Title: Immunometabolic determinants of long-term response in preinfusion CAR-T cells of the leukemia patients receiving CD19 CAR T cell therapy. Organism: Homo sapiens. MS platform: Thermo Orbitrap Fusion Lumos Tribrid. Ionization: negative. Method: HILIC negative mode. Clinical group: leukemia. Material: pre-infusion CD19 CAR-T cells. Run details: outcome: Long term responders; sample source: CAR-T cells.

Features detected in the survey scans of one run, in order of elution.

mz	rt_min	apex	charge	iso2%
171.0201	6.34	3.7e4	-	-
85.0481	6.34	3.1e4	-	-
133.0520	6.34	2.8e4	-	-
116.0434	6.34	2.7e4	-	-
330.1112	6.35	2.1e5	-	-
202.0963	6.35	1.8e5	-	-
202.0993	6.35	1.7e5	-	-
202.4734	6.35	1.3e5	3	-
99.0088	6.35	1.0e5	-	-
87.0637	6.35	9.9e4	-	-
201.6827	6.35	9.1e4	-	-
258.0304	6.35	8.4e4	-	-
151.3258	6.35	8.1e4	-	-
133.0143	6.35	6.5e4	-	-
201.3521	6.35	5.8e4	-	-
257.0194	6.35	5.5e4	-	-
352.0930	6.35	5.4e4	-	-
150.8151	6.35	4.8e4	-	-
291.0796	6.35	4.3e4	-	-
189.0264	6.35	4.0e4	-	-
245.0708	6.35	3.0e4	-	-
513.1288	6.36	2.6e5	-	-
368.0913	6.36	1.9e5	-	-
535.1107	6.36	1.8e5	-	-
233.0738	6.36	1.7e5	-	-
346.1095	6.36	1.5e5	-	-
161.0456	6.36	1.4e5	-	-
105.0743	6.36	1.2e5	-	-
202.1056	6.36	9.4e4	-	-
133.0603	6.36	8.4e4	-	-
324.1278	6.36	7.0e4	-	-
385.0689	6.36	6.2e4	-	-
548.1357	6.36	5.6e4	-	-
211.0261	6.36	5.1e4	-	-
709.1712	6.36	4.9e4	-	-
250.9961	6.36	4.9e4	-	-
371.0997	6.36	4.7e4	-	-
149.0641	6.36	4.4e4	-	-
701.1271	6.36	3.7e4	-	-
89.8136	6.36	3.6e4	-	-
293.0115	6.36	2.7e4	-	-
175.0571	6.36	2.6e4	-	-
565.1372	6.37	2.4e5	-	-
543.1553	6.37	2.4e5	-	-
382.1192	6.37	2.2e5	-	-
231.0113	6.37	1.8e5	-	-
360.1374	6.37	1.7e5	-	-
333.1500	6.37	1.5e5	-	-
209.0292	6.37	1.4e5	-	-
172.0494	6.37	1.4e5	-	-
320.0302	6.37	1.1e5	-	-
236.0483	6.37	1.1e5	-	-
355.1319	6.37	9.3e4	-	-
427.0535	6.37	8.8e4	-	-
233.0085	6.37	7.5e4	-	-
578.1620	6.37	6.9e4	-	-
220.0489	6.37	5.9e4	-	-
124.0768	6.37	4.0e4	-	-
371.1370	6.37	3.6e4	-	-
440.0777	6.37	3.5e4	-	-
129.0307	6.37	3.0e4	-	-
368.1563	6.38	2.4e5	1	-
202.0580	6.38	1.8e5	-	-
202.4760	6.38	9.5e4	-	-
113.9890	6.38	4.8e4	-	-
731.1539	6.38	4.0e4	-	-
72.9931	6.39	2.4e5	-	-
91.0301	6.39	1.2e5	-	-
451.0979	6.39	1.1e5	-	-
181.0797	6.39	6.1e4	-	-
181.0761	6.39	4.8e4	-	-
533.1010	6.39	4.5e4	-	-
199.0230	6.39	3.8e4	-	-
254.0522	6.39	3.4e4	-	-
112.9879	6.39	3.0e4	-	-
337.0589	6.40	2.6e5	-	-
419.0624	6.40	9.5e4	-	-
163.0612	6.40	9.5e4	-	-
421.0717	6.40	6.8e4	-	-
368.9997	6.40	4.0e4	-	-
313.0146	6.40	3.0e4	-	-
503.0738	6.40	2.7e4	-	-
116.9725	6.41	1.4e5	-	-
307.0326	6.41	1.2e5	-	-
295.0646	6.41	8.9e4	-	-
142.0873	6.41	5.8e4	-	-
370.8687	6.41	5.6e4	-	-
501.0652	6.41	4.2e4	-	-
464.1226	6.41	3.9e4	-	-
390.9819	6.41	3.3e4	-	-
221.0039	6.41	3.0e4	-	-
450.9490	6.41	2.6e4	-	-
146.0249	6.41	2.6e4	-	-
227.1649	6.41	2.5e4	-	-
115.0401	6.42	2.4e5	-	-
127.0013	6.42	1.2e5	-	-
387.0263	6.43	1.6e5	1	28
350.0833	6.43	9.5e4	-	-
143.9914	6.43	8.2e4	-	-
194.9889	6.43	6.6e4	-	-
